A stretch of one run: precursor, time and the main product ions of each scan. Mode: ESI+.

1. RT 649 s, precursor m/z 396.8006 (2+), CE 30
strong (>30%): 114.0921
medium (5-30%): 115.0951 209.1660 226.1924 228.1605 322.2484 339.2779 341.2423 387.7974 435.3310 436.3234 452.3549 453.3427 548.4161 549.4041 566.4253 679.5106
weak (<5%): 113.1080

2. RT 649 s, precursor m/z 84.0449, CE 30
strong (>30%): 84.0453
medium (5-30%): 55.0551 56.0502
weak (<5%): 56.9659 68.0253 71.9524 72.0619 76.9941

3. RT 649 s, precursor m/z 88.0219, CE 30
strong (>30%): 70.0661
medium (5-30%): 69.0706 72.9988
weak (<5%): 56.0506 60.0817 68.0503

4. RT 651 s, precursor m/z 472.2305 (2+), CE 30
strong (>30%): 86.0969
medium (5-30%): 70.0656 70.1904 76.0224 87.1005 90.0555 114.0552 183.1498 203.1394 211.1452 244.0931 314.1154 315.1283 326.1690 429.1772 454.2313 525.2661 557.2430

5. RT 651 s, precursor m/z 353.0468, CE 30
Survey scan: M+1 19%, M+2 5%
strong (>30%): 353.0491
weak (<5%): 70.2216 139.1345

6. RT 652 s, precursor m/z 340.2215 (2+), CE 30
strong (>30%): 158.1169
medium (5-30%): 58.0659 59.0502 69.0706 72.0817 89.0601 97.0651 98.0966 113.0598 116.0708 125.0965 137.0963 153.0920 176.1291 416.2611
weak (<5%): 87.0450 107.0858 123.0815

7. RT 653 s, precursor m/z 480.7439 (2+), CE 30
strong (>30%): 86.0970 90.0553
medium (5-30%): 69.0706 70.0662 76.0224 114.0552 123.0802 183.1471 203.1394 217.0635 234.9367 253.1293 326.1739 343.1997 454.2313 473.3333 525.2649 893.0718

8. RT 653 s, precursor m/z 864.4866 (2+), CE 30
strong (>30%): 169.1334 187.1080 197.1279 266.1512 284.1602 488.2687 931.5018 1002.5740 1003.5664 1030.5760 1031.5813 1212.7051 1213.7073 1240.7002 1241.6958
medium (5-30%): 211.1457 365.2213 932.5031

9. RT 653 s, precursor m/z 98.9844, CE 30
strong (>30%): 98.9844
weak (<5%): 55.0551 58.0298 70.0656 71.0498 81.0706 83.0861

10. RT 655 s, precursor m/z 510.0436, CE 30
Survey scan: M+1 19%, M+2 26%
strong (>30%): 240.9904 289.0285
medium (5-30%): 168.9702 186.9794 192.0109 217.0425 222.9807 254.9700 260.0233 271.0188 275.0884 284.0602 285.0670 293.0980 300.9581 307.0348 363.0464 404.0753

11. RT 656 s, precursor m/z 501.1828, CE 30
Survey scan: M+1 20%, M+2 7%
strong (>30%): 160.0426 176.0711
medium (5-30%): 91.1054 109.0656 122.0277 148.0751 165.9916 168.0325 202.0753 217.0635 220.0420 335.1025 341.0511
weak (<5%): 51.0081 402.0185 460.0809

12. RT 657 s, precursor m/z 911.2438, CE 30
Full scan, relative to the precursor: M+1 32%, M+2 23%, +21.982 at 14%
strong (>30%): 160.0426 176.0712
medium (5-30%): 70.0984 84.0812 122.0275 148.0751 217.0636 279.0823 335.1083
weak (<5%): 86.0977 114.0379 120.0811 129.1023 220.0420 249.1472 312.9149 424.8420 646.2435

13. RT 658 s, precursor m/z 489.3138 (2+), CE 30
strong (>30%): 89.0605 133.0866
medium (5-30%): 71.1995 75.0301 80.0549 90.0644 90.8839 91.9032 97.0644 99.0442 102.0678 124.0809 160.3140 177.1131 185.7462 190.0800 349.8125
weak (<5%): 69.5401

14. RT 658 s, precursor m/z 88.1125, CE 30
strong (>30%): 70.0662
medium (5-30%): 72.9988
weak (<5%): 56.0502 60.0817 71.0498 72.0451

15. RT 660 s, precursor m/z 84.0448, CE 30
strong (>30%): 84.0453
medium (5-30%): 55.0552 56.0502
weak (<5%): 53.0394 56.9655 71.9530 72.0631

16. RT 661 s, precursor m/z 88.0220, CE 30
strong (>30%): 70.0661
medium (5-30%): 69.0707 72.9987
weak (<5%): 56.0505 68.0503

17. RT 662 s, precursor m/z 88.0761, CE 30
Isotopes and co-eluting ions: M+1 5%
strong (>30%): 88.0762
medium (5-30%): 70.0662
weak (<5%): 56.0502 68.0503 69.0706 69.9206 72.9986

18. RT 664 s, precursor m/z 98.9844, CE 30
strong (>30%): 98.9844
weak (<5%): 55.0551 57.0345 71.0498 81.0706 82.0289 83.0861

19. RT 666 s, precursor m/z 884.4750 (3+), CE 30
strong (>30%): 201.1227 225.1222 243.1344 247.1306 769.4169 769.7557 1075.0869 1075.5897 1076.0903 1089.6050 1139.5963 1140.1124 1140.6204 1153.6372 1154.1162 1154.6394 1155.1147 1465.8376

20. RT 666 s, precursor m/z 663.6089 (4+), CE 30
strong (>30%): 201.1228 225.1215 229.1179 243.1341 247.1302 684.3917 687.3731 687.7139 693.3774 693.7065 694.0533 841.4321 912.4678 940.5216 962.5118 976.0203 1031.0515 1154.1171

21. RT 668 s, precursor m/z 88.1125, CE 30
strong (>30%): 70.0661
medium (5-30%): 72.9987
weak (<5%): 56.0506 60.0817 68.0503 69.0706 72.0451

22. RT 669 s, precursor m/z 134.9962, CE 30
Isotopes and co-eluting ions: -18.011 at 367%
strong (>30%): 84.9602
medium (5-30%): 56.0144 91.0551 95.0501 106.0735 107.0501

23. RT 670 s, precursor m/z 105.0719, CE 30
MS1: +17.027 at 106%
strong (>30%): 60.0817 73.0461 91.0567 105.0704
medium (5-30%): 79.0549

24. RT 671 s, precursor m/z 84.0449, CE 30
strong (>30%): 84.0453
medium (5-30%): 55.0551 56.0506
weak (<5%): 53.0394 68.0253 71.9524

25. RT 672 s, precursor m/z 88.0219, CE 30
strong (>30%): 70.0661
medium (5-30%): 69.0707 72.9986
weak (<5%): 56.0502 60.0817 68.0503

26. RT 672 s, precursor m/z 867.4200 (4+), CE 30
strong (>30%): 242.1478 244.0929 245.0761 262.1044 818.0853 855.7567 856.1130 856.4219 916.1386 1283.1235 1283.6469 1284.1268
medium (5-30%): 358.1623 631.3000 930.4805 1133.5708 1227.1337 1227.6232

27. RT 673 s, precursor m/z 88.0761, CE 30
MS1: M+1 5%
strong (>30%): 88.0762
medium (5-30%): 70.0661
weak (<5%): 56.0506 60.0817 69.0706 69.9201 71.0498 72.0451 72.9987

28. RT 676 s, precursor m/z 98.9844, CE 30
strong (>30%): 98.9844
weak (<5%): 55.0632 58.0294 70.0661 71.0498 72.0451 81.0706 83.0861

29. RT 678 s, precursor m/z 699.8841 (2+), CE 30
strong (>30%): 169.1346 197.1274 312.1548
medium (5-30%): 129.1020 130.0663 132.1029 155.0820 159.0927 170.1365 173.1285 183.1494 201.1224 216.1353 219.1340 425.2409 512.2775 974.5184 1202.6367

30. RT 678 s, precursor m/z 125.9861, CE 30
strong (>30%): 84.9604
medium (5-30%): 106.8927
weak (<5%): 52.0432

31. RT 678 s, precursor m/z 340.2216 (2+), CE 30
strong (>30%): 158.1170
medium (5-30%): 58.0658 59.0502 72.0816 98.0964 99.0806 113.0599 116.0707 125.0965 142.1225 159.1216 176.1288
weak (<5%): 57.0345 69.0706 81.0706 85.0651 89.0604 193.1233

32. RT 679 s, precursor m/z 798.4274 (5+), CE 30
strong (>30%): 416.2134 710.1437 788.1724 812.9388 837.6943 855.4481 862.4678 865.9617 866.2034 887.2277 913.5143 1018.2044 1036.9167 1050.8958 1084.5771 1122.2894 1196.6071 2793.7566

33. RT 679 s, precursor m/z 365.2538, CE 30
strong (>30%): 320.1951
medium (5-30%): 58.0659 140.1440 321.1984
weak (<5%): 81.8720 97.0653 101.0602 113.0601 123.0815 179.9410 184.0745 190.2018

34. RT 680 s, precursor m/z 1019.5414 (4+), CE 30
strong (>30%): 416.2121 955.4979 955.8322 970.2616 988.5242 1083.2592 1083.5685 1083.9214 1116.2809 1116.6077 1116.9241 1121.9329 1154.3027 1154.5973 1154.9232 1260.3274 1260.6670 1293.0325

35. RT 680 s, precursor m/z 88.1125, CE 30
strong (>30%): 70.0661
medium (5-30%): 72.9987
weak (<5%): 56.0507 60.0817 69.0706

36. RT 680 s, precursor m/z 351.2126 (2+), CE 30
strong (>30%): 98.0974 116.0709 158.1170 544.3112
medium (5-30%): 70.1323 72.0816 87.0450 113.0595 127.0363 239.0894 320.2007 351.2143 423.2354 545.3119
weak (<5%): 88.0762 97.0653 159.1213 572.3005

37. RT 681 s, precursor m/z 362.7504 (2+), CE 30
strong (>30%): 97.0652 99.0442 158.1170
medium (5-30%): 95.0862 98.0966 101.0602 113.0601 115.0752 116.1077 127.0757 157.0869 159.1213 169.0848 176.1291 202.1244 208.5933 320.1953 460.8869

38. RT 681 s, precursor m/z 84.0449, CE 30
strong (>30%): 84.0453
medium (5-30%): 55.0551 56.0506
weak (<5%): 53.0394 56.9655 71.9530 72.0602

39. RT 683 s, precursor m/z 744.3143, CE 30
strong (>30%): 401.1711 500.3566 598.3621 598.8622 637.4199 653.8829 676.3796 676.8804
medium (5-30%): 469.7977 520.2654 525.3103 586.8289 638.4153 697.5521 704.3993 727.4139 731.4123

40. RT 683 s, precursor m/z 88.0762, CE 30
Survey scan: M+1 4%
strong (>30%): 88.0762
medium (5-30%): 70.0662
weak (<5%): 56.0506 60.0817 68.0503 69.0707 69.9173 71.0498 72.9988

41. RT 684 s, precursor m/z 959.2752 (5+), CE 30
strong (>30%): 431.1396 465.1281 485.2325 1174.6154 1174.9591 1258.3352 1258.6740 1259.0128 1259.3094 1259.6486
medium (5-30%): 339.1655 357.1730 408.1084 467.2293 1141.6031 1174.3099 1175.3030 1203.9821

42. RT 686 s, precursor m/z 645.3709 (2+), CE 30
strong (>30%): 229.1542 1033.5829
medium (5-30%): 114.0552 186.0876 188.1022 230.1576 299.1340 370.1696 460.7649 465.7487 509.2886 763.4594 801.4334 920.5204 948.5058 1034.5967 1061.5881 1062.5927

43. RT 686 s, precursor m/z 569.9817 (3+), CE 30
strong (>30%): 175.1181 186.0876 550.2955 647.3487 648.3491
medium (5-30%): 120.0798 183.1494 211.1452 299.1339 324.1772 437.2150 705.4113 705.9091 760.4272 763.4594 797.9587 798.4506 907.4952

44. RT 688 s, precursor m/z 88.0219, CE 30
strong (>30%): 70.0661
medium (5-30%): 69.0706 72.9987
weak (<5%): 56.0502 60.0817

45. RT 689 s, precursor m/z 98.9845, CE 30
strong (>30%): 98.9844
weak (<5%): 51.0741 55.0551 57.0708 71.0498 81.0706 83.0861

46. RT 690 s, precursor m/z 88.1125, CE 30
strong (>30%): 70.0661
medium (5-30%): 72.9987
weak (<5%): 56.0506 60.0817 68.0503 69.0706 71.0691 72.0451

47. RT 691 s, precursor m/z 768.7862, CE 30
strong (>30%): 525.9836 604.3889 604.8821 668.9134 669.4109 732.9530 733.4597
medium (5-30%): 401.1685 526.3279 669.9193 676.3794 733.9683

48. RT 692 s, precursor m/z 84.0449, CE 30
strong (>30%): 84.0453
medium (5-30%): 55.0552 56.0502
weak (<5%): 53.0394 56.9659 68.0253 71.0073 71.9524

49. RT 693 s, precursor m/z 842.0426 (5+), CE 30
strong (>30%): 314.1512 416.2134 812.4335 812.9388 865.7200 866.4694 906.1482 906.4846 955.1620 955.8343 956.5073 988.1926 988.5167 1074.5519 1083.5953 1084.2384 1154.6005 1260.6671

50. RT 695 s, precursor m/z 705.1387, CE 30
strong (>30%): 604.3901 604.8796 668.9124 669.4072 669.9030 676.3795
medium (5-30%): 401.1711 525.6530 525.9847 630.3232 654.1208 656.4595 659.9028 660.4015 676.8803

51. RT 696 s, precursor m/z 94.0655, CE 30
strong (>30%): 94.0656
medium (5-30%): 53.0394 67.0551
weak (<5%): 61.0292 88.0589

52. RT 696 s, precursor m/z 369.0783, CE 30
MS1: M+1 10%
strong (>30%): 261.0210 275.0365 369.0786
medium (5-30%): 262.0240
weak (<5%): 111.0809 123.0440 153.0004 195.1038 237.7452 257.0943 276.0386 287.1092 288.1177

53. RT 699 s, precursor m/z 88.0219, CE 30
strong (>30%): 70.0661
medium (5-30%): 69.0706 72.9987
weak (<5%): 56.0502 60.0817

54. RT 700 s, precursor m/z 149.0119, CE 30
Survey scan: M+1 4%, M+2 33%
strong (>30%): 84.9604
medium (5-30%): 69.8774

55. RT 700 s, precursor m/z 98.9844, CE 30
strong (>30%): 98.9844
weak (<5%): 55.0551 56.0506 70.0656 71.0498 80.9745 83.0861 83.8732

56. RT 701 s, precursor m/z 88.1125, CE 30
strong (>30%): 70.0661
medium (5-30%): 72.9987
weak (<5%): 56.0503 68.0503 71.0691 72.0451

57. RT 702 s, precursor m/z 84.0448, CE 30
strong (>30%): 84.0453
medium (5-30%): 55.0551 56.0502
weak (<5%): 52.9256 56.9659 60.0707 71.9530 72.0613

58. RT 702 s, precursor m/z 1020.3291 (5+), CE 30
strong (>30%): 487.2375 558.2763 703.7255 704.0602 721.3292 887.4275 950.4283 1051.4736 1068.5277 1069.0693 1069.5669 1125.6094 1126.1202 1175.6448 1176.1779 1225.2156 1225.6993 1482.3262

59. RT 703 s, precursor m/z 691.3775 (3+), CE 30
strong (>30%): 166.0849 175.0873 200.0688 212.2319 221.0921 246.0763 263.1014 280.1288 325.1871 353.0553 356.7523 384.6657 396.2257 414.2394 513.3018 704.3109 1111.3165 1779.7709

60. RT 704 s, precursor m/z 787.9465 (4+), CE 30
strong (>30%): 671.3833 727.9155 728.4174 855.8301 856.1577 898.5124 937.1917 974.8683 975.2096 975.5254 975.8668
medium (5-30%): 728.9202 855.4941 898.1805 898.8463 937.5162 937.8422 1012.8931

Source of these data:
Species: Homo sapiens
Acquired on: Agilent 6545 QTOF
This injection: extract: 80% methanol; strain: MDA-MB-231; genotype: control (empty vector); material: breast cancer cells; chromatography: Reversed phase; Agilent InfityLab Poroshell 120 SB-C18 (100 x 2.1mm, 2.7um)
Dataset: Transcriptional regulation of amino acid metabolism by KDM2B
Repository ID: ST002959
